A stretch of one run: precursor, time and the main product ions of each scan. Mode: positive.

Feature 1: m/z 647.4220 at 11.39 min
80.954 50
112.112 76
377.231 100
437.233 80
454.265 66
492.291 50
560.193 50
561.361 60
589.420 56
630.408 74

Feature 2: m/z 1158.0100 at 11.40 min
614.907 69
646.433 53
724.609 44
882.111 45
985.899 44
1036.800 51
1055.247 100
1123.154 60
1141.616 78
1146.633 78

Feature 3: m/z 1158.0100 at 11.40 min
726.916 59
765.176 59
851.191 66
1067.135 75
1118.152 56
1131.783 66
1136.484 59
1141.221 59
1146.961 100

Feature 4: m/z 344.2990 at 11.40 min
117.962 59
146.985 41
161.042 54
175.052 38
201.068 33
202.092 78
244.209 56
260.164 63
273.075 74
298.237 100

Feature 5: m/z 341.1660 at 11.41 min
212.073 32
225.075 87
226.082 33
239.086 50
240.096 39
301.072 40
324.187 54
324.201 100
325.192 37
325.208 44

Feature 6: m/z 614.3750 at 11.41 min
123.115 8
133.086 20
337.234 8
337.347 13
367.946 10
420.895 14
487.376 15
546.242 10
577.388 9
614.378 100

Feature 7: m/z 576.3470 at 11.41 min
162.960 55
173.161 57
191.132 71
305.139 62
467.027 52
495.360 60
543.851 100
547.366 86
553.343 95
567.331 83

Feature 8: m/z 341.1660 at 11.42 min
212.067 11
225.074 51
226.084 22
239.095 24
240.098 13
254.116 12
267.121 16
301.080 22
324.194 100
325.192 11

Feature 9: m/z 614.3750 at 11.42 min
177.110 7
211.134 5
267.263 5
339.347 4
382.391 5
415.248 11
495.485 10
556.352 6
579.395 4
614.382 100

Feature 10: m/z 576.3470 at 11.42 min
117.095 41
253.198 38
275.246 38
359.216 36
384.214 100
393.277 34
525.343 41
547.853 39
548.360 41
554.007 81

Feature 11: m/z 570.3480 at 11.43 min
177.116 96
199.119 29
283.275 31
291.184 41
385.186 32
386.184 42
401.184 100
451.847 31
496.324 30
553.420 29

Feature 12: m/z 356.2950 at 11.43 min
115.057 28
195.125 27
222.188 100
254.896 35
256.860 40
269.143 25
273.031 34
282.144 28
297.129 34
315.279 56

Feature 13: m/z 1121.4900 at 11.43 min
135.080 4
387.176 4
496.769 4
695.475 4
785.020 5
866.110 4
1042.672 5
1064.437 4
1112.976 7
1121.474 100

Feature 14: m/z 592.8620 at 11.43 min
101.064 44
117.059 43
227.115 43
292.890 54
411.363 39
412.364 74
448.319 100
511.125 38
530.740 39
575.439 44

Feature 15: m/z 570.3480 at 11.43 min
219.127 81
355.012 36
374.954 38
388.667 100
403.193 45
414.218 74
451.029 39
512.405 90
536.183 39
553.355 86

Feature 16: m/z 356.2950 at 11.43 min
155.052 57
163.147 89
190.169 98
231.129 83
241.105 57
245.109 85
281.251 70
297.055 59
310.168 76
356.295 100

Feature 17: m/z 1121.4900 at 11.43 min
408.755 31
673.963 27
709.455 35
715.190 38
844.999 31
903.958 25
948.740 100
962.643 23
1036.191 26
1072.321 30

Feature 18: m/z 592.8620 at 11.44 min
123.947 32
261.143 45
365.228 52
411.356 46
412.371 84
413.371 43
532.377 32
533.975 42
570.349 100
576.425 36

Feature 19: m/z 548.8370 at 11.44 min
117.096 36
385.252 51
413.220 38
421.170 44
434.327 48
457.415 100
504.279 35
508.339 35
510.476 38
525.837 78

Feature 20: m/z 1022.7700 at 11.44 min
193.147 44
407.300 78
517.253 56
524.545 60
679.170 52
746.171 48
956.068 76
1005.616 89
1005.731 62
1016.779 100

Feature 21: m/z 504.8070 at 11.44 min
107.969 30
200.865 34
260.203 100
268.263 31
376.325 40
400.260 31
405.309 29
422.965 94
463.315 39
465.275 31

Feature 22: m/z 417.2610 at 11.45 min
111.003 8
129.020 100
139.006 16
185.077 7
185.087 18
185.095 12
287.217 7
299.105 7
376.265 10
400.280 10

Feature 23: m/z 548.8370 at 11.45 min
101.057 51
101.064 47
173.083 60
177.119 98
221.163 64
317.146 45
333.181 59
468.378 100
509.363 49
540.854 92

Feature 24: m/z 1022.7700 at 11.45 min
106.974 6
115.081 12
117.094 12
118.091 7
175.131 12
233.191 6
523.389 8
586.336 12
911.486 7
1022.763 100

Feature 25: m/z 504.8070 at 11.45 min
165.127 29
234.181 47
239.081 23
266.192 31
422.268 59
431.373 22
435.239 100
461.773 24
463.275 27
463.332 38

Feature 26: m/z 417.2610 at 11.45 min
129.018 100
129.026 26
130.030 18
139.000 12
185.081 97
211.111 13
256.101 11
280.972 11
336.199 11
375.211 13

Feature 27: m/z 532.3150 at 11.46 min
258.826 55
314.292 100
315.232 57
328.242 85
393.145 75
407.176 68
478.072 53
491.338 63
494.017 51
521.466 57

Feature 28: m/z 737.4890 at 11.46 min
123.118 41
132.968 62
167.142 46
319.166 50
392.315 100
407.295 49
461.292 69
483.261 100
597.531 47
708.502 37

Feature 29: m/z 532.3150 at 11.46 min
83.087 59
105.070 36
151.062 38
169.054 49
257.087 49
264.049 40
332.394 70
504.331 40
505.351 52
514.420 100

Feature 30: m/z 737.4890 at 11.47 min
153.129 6
154.109 4
166.123 4
315.242 5
411.046 4
440.386 5
536.326 6
642.929 4
673.423 4
737.490 100

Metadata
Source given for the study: cover crops
Preparation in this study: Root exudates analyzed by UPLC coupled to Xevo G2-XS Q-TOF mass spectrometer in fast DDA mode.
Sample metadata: material: root exudate
Study: CoverCrop RootExudates LCMS/MS DDA
Accession: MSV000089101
